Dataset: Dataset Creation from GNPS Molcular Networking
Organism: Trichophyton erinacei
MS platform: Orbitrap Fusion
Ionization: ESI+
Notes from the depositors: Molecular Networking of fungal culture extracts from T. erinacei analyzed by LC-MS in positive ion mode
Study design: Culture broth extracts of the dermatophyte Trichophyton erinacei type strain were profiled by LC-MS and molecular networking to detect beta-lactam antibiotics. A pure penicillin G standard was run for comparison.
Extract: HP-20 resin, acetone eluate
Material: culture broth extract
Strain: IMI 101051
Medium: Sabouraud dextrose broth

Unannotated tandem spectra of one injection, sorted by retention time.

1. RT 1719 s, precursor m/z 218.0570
S over 30%: 172.035 / 190.161 | M 10 to 30%: 144.087 / 162.076 / 172.986 / 200.045 | W up to 10%: 134.154 / 136.098 / 138.022 / 145.133 / 161.093 / 164.068 / 166.026 / 175.042 / 177.132 / 189.152 / 191.117 / 200.992

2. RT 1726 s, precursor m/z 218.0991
S over 30%: 172.089 / 190.100 | M 10 to 30%: 144.059 / 162.040 / 172.987 / 200.095 | W up to 10%: 136.097 / 138.045 / 144.930 / 147.086 / 148.001 / 161.051 / 164.009 / 176.120 / 177.064 / 189.125 / 191.091 / 200.994

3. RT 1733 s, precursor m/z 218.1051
S over 30%: 172.023 / 190.158 | M 10 to 30%: 144.034 / 164.063 / 173.026 / 191.015 / 200.068 | W up to 10%: 136.121 / 138.008 / 147.153 / 148.150 / 159.001 / 162.029 / 166.030 / 176.069 / 177.035 / 189.104 / 201.253

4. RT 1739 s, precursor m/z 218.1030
S over 30%: 172.117 / 190.092 | M 10 to 30%: 162.072 / 173.020 / 177.096 / 191.084 / 200.122 | W up to 10%: 136.076 / 138.072 / 144.066 / 147.108 / 148.109 / 161.163 / 164.112 / 166.115 / 175.117 / 189.051 / 201.174

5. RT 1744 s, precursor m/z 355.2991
S over 30%: 127.130 / 155.115 | M 10 to 30%: 109.066 / 137.130 / 156.049 | W up to 10%: 173.040

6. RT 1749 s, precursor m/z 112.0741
S over 30%: 85.031 | M 10 to 30%: 70.983 / 83.086 | W up to 10%: 58.028

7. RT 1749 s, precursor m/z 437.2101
S over 30%: 124.921 / 180.970 / 198.909 / 239.135 / 240.081 / 301.168 / 323.166 / 418.978 | M 10 to 30%: 142.911 / 209.168 / 305.276 / 322.178 / 325.282 | W up to 10%: 282.992 / 308.165 / 328.209 / 391.905 / 392.937

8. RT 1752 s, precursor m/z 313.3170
S over 30%: 95.048 / 123.042 / 239.197 / 257.247 | M 10 to 30%: 97.132 / 111.147 / 137.093 / 258.167 | W up to 10%: 137.913 / 151.111 / 163.115 / 165.093 / 173.067 / 195.222 / 215.177 / 219.234 / 221.193 / 240.104

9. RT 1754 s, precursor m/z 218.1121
S over 30%: 172.088 / 190.136 | M 10 to 30%: 144.083 / 162.088 / 173.011 / 189.085 / 191.109 / 200.151 | W up to 10%: 134.062 / 136.022 / 138.068 / 147.067 / 149.047 / 159.066 / 163.948 / 165.969 / 177.064 / 201.174

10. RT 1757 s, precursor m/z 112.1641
S over 30%: 85.060 | M 10 to 30%: 71.028 / 83.037 | W up to 10%: 57.972

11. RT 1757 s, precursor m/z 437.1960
S over 30%: 124.929 / 176.996 / 180.894 / 210.217 / 239.060 / 240.000 / 283.173 / 301.203 / 323.354 / 324.034 / 419.303 / 420.058 | M 10 to 30%: 226.232 / 302.093 / 318.139 / 322.193 / 343.225 / 377.154

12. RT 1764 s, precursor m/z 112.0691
S over 30%: 85.045 | M 10 to 30%: 70.997 / 82.990 | W up to 10%: 57.972

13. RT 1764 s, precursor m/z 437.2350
S over 30%: 124.932 / 180.931 / 239.108 / 240.176 / 301.225 / 323.223 / 419.192 | M 10 to 30%: 198.897 / 283.225 / 351.139 / 363.713 / 394.124 / 418.327 | W up to 10%: 151.055 / 181.930 / 287.089 / 346.342 / 417.422

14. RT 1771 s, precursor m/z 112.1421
S over 30%: 85.110 | M 10 to 30%: 71.078 / 82.973 | W up to 10%: 57.944

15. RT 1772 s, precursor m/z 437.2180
S over 30%: 124.983 / 181.058 / 198.942 / 239.103 / 240.071 / 241.028 / 283.218 / 301.252 / 323.246 / 419.157 | M 10 to 30%: 195.246 / 209.023 / 226.143 / 254.189 / 266.728 / 335.019 / 365.992 / 375.109

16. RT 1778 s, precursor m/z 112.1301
S over 30%: 85.047 | M 10 to 30%: 71.033 / 83.005 | W up to 10%: 58.026

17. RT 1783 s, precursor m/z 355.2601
S over 30%: 127.069 / 155.149 | M 10 to 30%: 109.052 / 137.059 | W up to 10%: 128.100 / 156.079

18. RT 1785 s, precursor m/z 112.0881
S over 30%: 85.048 | M 10 to 30%: 71.013 / 83.032 | W up to 10%: 57.996

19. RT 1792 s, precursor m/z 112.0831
S over 30%: 85.030 | M 10 to 30%: 70.995 / 83.064 | W up to 10%: 57.974

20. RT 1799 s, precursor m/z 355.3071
S over 30%: 127.143 / 155.067 | M 10 to 30%: 109.051 / 137.132 / 155.969 | W up to 10%: 128.141 / 146.160

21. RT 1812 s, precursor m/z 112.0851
S over 30%: 85.046 | M 10 to 30%: 71.058 / 83.052 | W up to 10%: 58.001

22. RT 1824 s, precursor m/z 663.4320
S over 30%: 551.308 / 607.358 | M 10 to 30%: 608.321 | W up to 10%: 495.179 / 552.251 / 606.588

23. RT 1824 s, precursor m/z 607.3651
S over 30%: 551.310 | M 10 to 30%: 495.275 / 552.292 | W up to 10%: 496.261 / 550.549

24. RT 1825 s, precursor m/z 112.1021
S over 30%: 85.059 | M 10 to 30%: 71.066 / 82.982 | W up to 10%: 57.935

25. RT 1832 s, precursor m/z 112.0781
S over 30%: 85.002 | M 10 to 30%: 71.008 / 83.070 | W up to 10%: 58.014 / 68.967

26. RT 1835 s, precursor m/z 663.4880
S over 30%: 551.326 / 607.371 | M 10 to 30%: 608.351 | W up to 10%: 495.212 / 552.334 / 606.663

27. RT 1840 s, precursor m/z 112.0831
S over 30%: 85.072 | M 10 to 30%: 71.013 / 83.039 | W up to 10%: 57.965

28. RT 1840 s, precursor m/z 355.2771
S over 30%: 127.095 / 155.106 | M 10 to 30%: 137.096 | W up to 10%: 109.124 / 128.005 / 156.075

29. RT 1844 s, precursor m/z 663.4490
S over 30%: 551.309 / 607.361 | M 10 to 30%: 608.319 | W up to 10%: 495.228 / 552.303 / 606.492

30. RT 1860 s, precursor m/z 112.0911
S over 30%: 85.087 | M 10 to 30%: 70.991 / 83.038 | W up to 10%: 57.988
